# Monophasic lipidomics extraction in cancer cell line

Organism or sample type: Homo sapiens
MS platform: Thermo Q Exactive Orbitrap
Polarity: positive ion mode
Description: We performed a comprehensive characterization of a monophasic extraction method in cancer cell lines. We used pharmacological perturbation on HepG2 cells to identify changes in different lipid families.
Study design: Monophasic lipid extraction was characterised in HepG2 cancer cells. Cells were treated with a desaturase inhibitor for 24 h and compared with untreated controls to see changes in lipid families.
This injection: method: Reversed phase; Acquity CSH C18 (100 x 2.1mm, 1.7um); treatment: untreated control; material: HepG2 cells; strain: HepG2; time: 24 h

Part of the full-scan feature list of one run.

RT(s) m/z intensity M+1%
682 681.725 3.1e5 48
682 666.640 2.9e5 50
683 988.767 2.6e5 68
683 828.648 3.4e5 51
684 726.661 2.3e5 56
684 692.667 2.2e6 46
684 686.585 8.1e5 44
684 719.739 6.2e5 53
684 1008.506 3.6e5 55
684 882.530 2.8e5 57
684 733.756 2.8e5 38
684 1122.449 2.5e5 35
684 662.644 2.1e5 58
685 790.570 1.5e6 49
685 721.718 9.3e5 57
685 779.761 9.0e5 56
685 765.744 7.5e5 56
685 910.529 6.9e5 50
685 976.767 6.0e5 62
685 707.704 5.5e5 49
685 763.764 5.3e5 48
685 761.687 5.1e5 56
685 612.609 3.9e5 45
685 1002.489 3.8e5 55
685 888.547 3.8e5 54
685 1128.465 3.3e5 53
685 692.621 3.2e5 53
685 998.748 3.1e5 68
685 838.714 2.9e5 55
685 706.683 5.0e5 22
685 654.639 3.2e5 45
686 843.732 6.4e5 50
686 656.583 3.7e5 -
686 851.697 3.3e5 44
686 829.716 4.7e6 54
686 693.723 8.5e5 58
686 707.739 3.3e5 63
686 949.676 2.3e5 58
687 802.633 4.7e5 50
688 666.652 1.1e6 38
